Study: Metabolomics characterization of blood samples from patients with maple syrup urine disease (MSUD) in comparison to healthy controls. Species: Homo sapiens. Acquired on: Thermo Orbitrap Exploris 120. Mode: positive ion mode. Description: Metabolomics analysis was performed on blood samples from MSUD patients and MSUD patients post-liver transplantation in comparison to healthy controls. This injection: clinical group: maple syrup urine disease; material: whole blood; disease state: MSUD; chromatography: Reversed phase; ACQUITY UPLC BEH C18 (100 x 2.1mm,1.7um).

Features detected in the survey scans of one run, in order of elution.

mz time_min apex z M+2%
75.0609 3.61 2.6e5 - -
852.5366 3.61 2.6e5 - -
722.5129 3.61 2.5e5 - -
794.4944 3.61 2.5e5 - -
636.3880 3.61 2.4e5 - -
714.5073 3.61 2.4e5 - -
759.5375 3.61 2.1e5 - -
678.5069 3.61 2.0e5 - -
661.5287 3.61 2.0e5 - -
846.5161 3.61 1.9e5 - -
89.8419 3.61 1.8e5 - -
136.0619 3.61 1.8e5 - -
796.5840 3.61 1.8e5 - -
826.5611 3.61 1.6e5 - -
704.5227 3.61 1.5e5 - -
727.5755 3.61 1.4e5 - -
842.5550 3.61 1.3e5 - -
214.2278 3.61 1.3e5 - -
438.2979 3.62 1.4e6 1 -
723.5416 3.62 1.3e6 1 37
530.3243 3.62 1.2e6 1 -
544.3380 3.62 1.1e6 1 -
476.2749 3.62 1.1e6 - -
697.5259 3.62 1.1e6 1 -
772.5484 3.62 1.0e6 1 -
504.3068 3.62 8.9e5 - -
798.5637 3.62 8.2e5 1 -
796.5468 3.62 8.2e5 1 -
858.5841 3.62 8.1e5 1 -
362.9263 3.62 7.9e5 - -
818.5907 3.62 7.6e5 1 -
836.6004 3.62 7.6e5 1 -
848.5391 3.62 7.3e5 1 31
810.5263 3.62 6.6e5 1 -
464.3137 3.62 6.3e5 - -
840.5736 3.62 5.7e5 1 -
754.5371 3.62 5.7e5 1 -
828.5531 3.62 5.2e5 1 -
440.3136 3.62 4.7e5 - -
504.3428 3.62 4.6e5 - -
478.2930 3.62 4.6e5 - -
86.7285 3.62 4.3e5 - -
140.0683 3.62 4.1e5 - -
822.5645 3.62 4.0e5 1 -
672.4229 3.62 3.8e5 - -
586.3096 3.62 3.3e5 - -
838.5577 3.62 3.3e5 - -
636.4241 3.62 3.3e5 - -
594.3771 3.62 3.3e5 - -
644.3910 3.62 3.1e5 - -
468.3450 3.62 2.9e5 - -
578.3455 3.62 2.9e5 - -
552.3060 3.62 2.8e5 - -
596.3566 3.62 2.6e5 - -
552.3297 3.62 2.5e5 - -
752.5210 3.62 2.5e5 - -
530.3583 3.62 2.4e5 - -
846.5472 3.62 2.4e5 - -
794.5325 3.62 2.3e5 1 -
184.0733 3.62 2.0e5 - -
468.3087 3.62 1.9e5 - -
329.2699 3.62 1.9e5 - -
882.5851 3.62 1.7e5 - -
844.5696 3.62 1.7e5 - -
86.8400 3.62 1.6e5 - -
663.4532 3.62 1.4e5 - -
728.5206 3.62 1.3e5 - -
380.2560 3.62 1.1e6 1 -
100.1123 3.62 1.0e6 - -
520.3400 3.62 9.2e5 1 -
382.2717 3.62 8.2e5 - -
562.3321 3.62 6.8e5 2 -
367.9913 3.62 4.5e5 - -
84.0809 3.62 3.5e5 - -
542.3217 3.62 2.7e5 - -
534.2958 3.62 2.4e5 - -
122.0813 3.62 1.9e5 - -
561.8268 3.62 1.9e5 - -
342.2779 3.62 1.8e5 - -
117.1388 3.63 1.4e6 - -
548.3175 3.63 1.3e6 2 -
200.9723 3.63 3.9e5 - -
224.9885 3.63 2.4e5 - -
354.9320 3.63 1.9e5 - -
91.0259 3.64 3.1e5 - -
293.8851 3.64 2.4e5 - -
140.9958 3.64 1.5e6 - -
114.0167 3.64 1.2e6 - -
143.9590 3.64 1.0e6 - -
123.0405 3.64 8.6e5 - -
226.0121 3.64 8.2e5 - -
101.5090 3.64 8.1e5 - -
188.9785 3.64 8.0e5 - -
114.5585 3.64 6.8e5 - -
205.0171 3.64 6.8e5 - -
167.9864 3.64 6.7e5 - -
83.5359 3.64 6.3e5 - -
133.5301 3.64 6.0e5 - -
142.9912 3.64 5.6e5 - -
83.0376 3.64 5.0e5 - -
308.0910 3.64 4.9e5 - -
118.5278 3.64 4.7e5 - -
314.9434 3.64 4.7e5 - -
112.5168 3.64 4.4e5 - -
332.9164 3.64 4.3e5 - -
330.9158 3.64 4.2e5 - -
113.5185 3.64 4.1e5 - -
211.0104 3.64 4.0e5 - -
88.5091 3.64 3.8e5 - -
289.8892 3.64 3.8e5 - -
185.9833 3.64 3.7e5 - -
101.0119 3.64 3.7e5 - -
180.9898 3.64 3.6e5 - -
228.0075 3.64 3.3e5 - -
334.9117 3.64 3.1e5 - -
78.9990 3.64 3.1e5 - -
83.0388 3.64 3.0e5 - -
291.8898 3.64 3.0e5 - -
128.0194 3.64 2.7e5 - -
163.9905 3.64 2.5e5 - -
275.9124 3.64 2.4e5 - -
187.9812 3.64 2.4e5 - -
406.7481 3.64 2.3e5 - -
132.0322 3.64 2.3e5 - -
163.9650 3.64 2.2e5 - -
184.4854 3.64 2.2e5 - -
190.9789 3.64 2.1e5 - -
169.0458 3.64 2.1e5 - -
463.2341 3.64 1.8e5 - -
239.9666 3.64 1.7e5 - -
449.2179 3.64 1.7e5 - -
98.9614 3.64 1.5e5 - -
286.9062 3.64 1.1e5 - -
184.0015 3.65 1.3e6 - -
94.5456 3.65 1.1e6 - -
158.9861 3.65 1.1e6 - -
132.0353 3.65 1.0e6 - -
857.5709 3.65 9.9e5 - -
779.7925 3.65 9.7e5 - -
89.0084 3.65 9.4e5 - -
97.5146 3.65 9.0e5 - -
100.0142 3.65 8.3e5 - -
110.5418 3.65 8.3e5 - -
159.9692 3.65 8.2e5 - -
271.9165 3.65 7.5e5 - -
99.0138 3.65 7.2e5 - -
117.9597 3.65 6.6e5 - -
102.5334 3.65 6.3e5 - -
123.0489 3.65 6.1e5 - -
119.5280 3.65 6.0e5 - -
70.0126 3.65 5.8e5 - -
273.9168 3.65 5.7e5 - -
398.7616 3.65 5.6e5 2 -
161.9696 3.65 5.4e5 - -
110.5207 3.65 5.3e5 - -
659.9795 3.65 4.7e5 - -
82.0223 3.65 4.7e5 - -
91.0087 3.65 4.4e5 - -
143.9809 3.65 4.3e5 - -
185.9969 3.65 4.2e5 - -
284.9108 3.65 3.9e5 - -
145.9544 3.65 3.7e5 - -
181.0144 3.65 3.6e5 - -
255.9440 3.65 3.2e5 - -
92.5035 3.65 3.1e5 - -
131.0549 3.65 3.0e5 - -
282.9104 3.65 2.8e5 - -
312.9430 3.65 2.7e5 - -
715.1446 3.65 2.6e5 - -
410.7618 3.65 2.5e5 - -
133.9747 3.65 2.4e5 - -
90.0070 3.65 2.3e5 - -
138.9954 3.65 2.2e5 - -
163.4909 3.65 2.2e5 - -
84.9598 3.65 2.1e5 - -
291.9274 3.65 2.0e5 - -
99.0122 3.65 1.8e5 - -
120.5258 3.65 1.8e5 - -
101.0103 3.65 1.7e5 - -
171.0057 3.65 1.7e5 - -
160.9836 3.65 1.5e5 - -
288.1601 3.65 1.4e5 - -
118.0283 3.65 1.4e5 - -
119.0138 3.65 1.4e6 - -
130.5218 3.65 1.2e6 - -
181.9882 3.65 1.0e6 - -
195.9934 3.65 9.7e5 - -
857.2705 3.65 8.9e5 - -
104.0305 3.65 8.0e5 - -
130.5334 3.65 7.7e5 - -
857.6709 3.65 6.2e5 - -
79.0178 3.65 5.4e5 - -
120.0257 3.65 5.2e5 - -
90.0085 3.65 4.6e5 - -
131.9744 3.65 4.4e5 - -
110.5189 3.65 4.1e5 - -
133.0330 3.65 4.1e5 - -
92.5224 3.65 3.7e5 - -
152.9949 3.65 2.9e5 - -
108.0231 3.65 2.7e5 - -
68.9935 3.65 2.5e5 - -
905.0026 3.65 2.4e5 - -
208.0393 3.65 2.4e5 - -
121.0234 3.65 2.3e5 - -
69.9936 3.65 2.1e5 - -
103.0320 3.65 2.0e5 - -
881.6549 3.65 2.0e5 - -
133.0319 3.65 1.9e5 - -
119.5139 3.65 1.8e5 - -
267.6469 3.65 1.6e5 - -
471.2313 3.65 1.4e5 - -
129.9792 3.65 1.3e5 - -
91.0276 3.65 8.8e5 - -
714.4764 3.65 7.2e5 2 -
108.5178 3.65 5.4e5 - -
153.9934 3.65 4.7e5 - -
140.9618 3.65 3.8e5 - -
77.9988 3.65 3.7e5 - -
83.5171 3.65 1.7e5 - -
540.3025 3.65 1.5e5 - -
139.0180 3.66 4.2e5 - -
115.0157 3.66 2.4e5 - -
131.0223 3.66 1.5e5 - -
174.9567 3.66 1.2e5 - -
288.0039 3.66 1.9e5 - -
329.0304 3.66 1.3e5 - -
178.9907 3.67 3.3e5 - -
177.0869 3.67 2.5e5 - -
93.5040 3.67 1.9e5 - -
102.5092 3.67 2.7e5 - -
266.9380 3.67 2.5e5 - -
105.0164 3.67 1.7e5 - -
660.0567 3.67 1.7e5 - -
137.0375 3.67 1.6e5 - -
192.9762 3.67 1.5e5 - -
168.9987 3.67 1.2e5 - -
126.9721 3.68 6.8e5 - -
149.9880 3.68 2.6e5 - -
167.9985 3.68 1.1e6 - -
857.0695 3.68 2.1e5 - -
181.9959 3.68 1.4e5 - -
125.9643 3.68 1.4e5 - -
103.0505 3.68 1.4e5 - -
116.5243 3.69 6.8e5 - -
307.0832 3.69 5.8e5 2 -
125.5296 3.69 3.1e5 - -
173.0301 3.69 3.0e5 - -
905.0046 3.69 1.1e5 - -
99.0139 3.70 2.7e5 - -
138.4800 3.70 2.0e5 - -
349.0176 3.70 1.8e5 - -
904.8518 3.71 1.5e5 - -
857.8718 3.72 3.2e5 - -
349.0543 3.72 2.4e5 - -
132.0037 3.72 1.4e5 - -
158.0029 3.72 7.2e5 - -
175.0124 3.72 3.2e5 - -
94.5458 3.72 2.2e5 - -
881.8567 3.72 1.2e5 - -
94.5469 3.73 1.6e5 - -
779.1545 3.73 1.2e5 - -
176.0134 3.74 2.0e5 - -
857.7713 3.74 4.1e5 - -
780.1571 3.75 1.8e5 - -
176.0102 3.75 1.3e5 - -
199.0294 3.75 1.6e5 - -
845.9649 3.75 1.1e5 - -
302.0195 3.76 1.9e5 - -
381.9860 3.76 1.4e5 - -
705.3063 3.76 1.3e5 - -
714.7268 3.76 1.2e6 - -
953.0788 3.76 1.9e5 - -
172.9563 3.76 1.7e5 - -
779.8837 3.77 5.3e5 - -
705.1401 3.77 1.3e5 - -
659.5939 3.77 2.9e5 - -
99.0137 3.77 2.2e5 - -
857.9715 3.77 1.7e5 - -
342.0150 3.78 2.8e5 - -
952.9674 3.78 2.8e5 - -
201.9756 3.78 1.2e5 - -
659.6711 3.78 3.7e5 - -
952.8561 3.78 4.2e5 - -
83.0605 3.79 2.0e5 - -
112.0207 3.79 1.6e5 - -
714.3085 3.79 1.1e5 - -
857.3705 3.79 8.5e5 - -
952.6335 3.79 5.9e5 - -
344.0140 3.79 3.1e5 1 11
952.5221 3.80 6.0e5 - -
857.1700 3.80 4.7e5 - -
705.2234 3.80 1.2e5 - -
157.9885 3.81 3.6e5 - -
100.0114 3.81 1.3e6 - -
857.4708 3.81 9.3e5 - -
714.5598 3.81 8.9e5 - -
347.0128 3.81 5.3e5 1 -
779.9749 3.81 3.4e5 - -
715.1443 3.81 2.2e5 - -
779.7014 3.82 1.1e6 - -
952.4107 3.82 5.3e5 - -
91.0060 3.82 2.7e5 - -
185.9834 3.82 2.7e5 - -
99.0139 3.82 1.9e5 - -
769.1510 3.82 1.3e5 - -
779.6103 3.83 1.1e6 - -
659.7481 3.83 6.0e5 - -
714.9772 3.83 4.9e5 - -
659.9023 3.83 4.5e5 - -
714.6433 3.83 1.2e6 - -
714.8938 3.83 6.7e5 - -
952.7449 3.83 6.0e5 - -
779.5193 3.83 1.2e6 - -
779.2459 3.83 3.2e5 - -
714.3926 3.83 2.9e5 - -
952.1878 3.83 2.2e5 1 -
659.8252 3.84 5.6e5 - -
715.0608 3.84 3.2e5 - -
660.1341 3.84 1.7e5 - -
659.9794 3.84 3.3e5 - -
321.9873 3.84 3.0e5 2 -
780.0660 3.84 3.0e5 - -
779.3370 3.85 7.6e5 - -
660.0564 3.85 2.8e5 - -
99.0138 3.85 1.8e5 - -
116.9621 3.85 1.4e5 - -
779.4282 3.85 9.4e5 - -
714.8103 3.86 8.2e5 - -
952.2993 3.86 3.2e5 1 -
112.5198 3.86 1.8e5 - -
169.9773 3.86 1.5e5 - -
856.9696 3.87 1.3e5 - -
367.9913 3.87 4.0e5 1 -
606.9204 3.87 3.2e5 - -
301.4741 3.88 3.7e5 - -
137.9876 3.88 1.6e5 - -
488.9991 3.88 1.6e5 - -
110.5219 3.89 2.2e5 - -
145.0353 3.90 1.7e5 - -
245.9354 3.90 1.1e5 - -
186.9562 3.91 9.6e5 - -
227.9828 3.91 1.5e5 - -
99.0138 3.91 1.3e5 - -
199.9879 3.92 9.7e5 - -
257.4434 3.93 2.2e5 - -
99.0138 3.95 1.1e5 - -
94.5458 3.95 1.7e5 - -
235.9325 3.96 1.6e5 - -
236.9302 3.97 1.1e6 - -
171.9930 4.00 6.6e5 1 -
261.4909 4.03 1.8e5 2 -
99.0139 4.03 1.2e5 - -
81.5207 4.05 1.5e6 - -
81.5207 4.12 1.4e6 - -
83.0375 4.14 1.5e5 - -
83.0376 4.18 1.3e5 - -
81.5206 4.21 1.3e6 - -
83.0376 4.21 1.6e5 - -
98.5122 4.22 1.5e6 - -
82.5372 4.26 1.4e6 - -
98.5122 4.27 1.5e6 - -
82.5372 4.29 1.3e6 - -
83.0376 4.31 1.4e5 - -
79.0179 4.32 1.1e6 - -
99.5125 4.34 1.5e6 - -
82.5372 4.37 1.4e6 - -
82.5372 4.38 1.3e6 - -
82.5372 4.42 1.3e6 - -
83.0375 4.43 1.3e5 - -
99.5125 4.44 1.5e6 - -
81.5207 4.45 1.1e6 - -
99.5125 4.46 1.4e6 - -
82.5372 4.49 1.2e6 - -
81.5207 4.49 1.0e6 - -
99.5125 4.50 1.5e6 - -
79.0179 4.51 1.3e6 - -
83.0376 4.51 1.2e5 - -
202.0777 4.55 1.4e6 - -
99.5125 4.56 1.5e6 - -
79.0179 4.57 1.5e6 - -
99.5125 4.59 1.5e6 - -
81.5207 4.59 9.7e5 - -
70.0126 4.71 7.8e5 - -
70.0126 4.78 7.6e5 - -
99.5125 4.85 1.4e6 - -
70.0126 4.96 8.0e5 - -
70.0126 4.99 8.0e5 - -
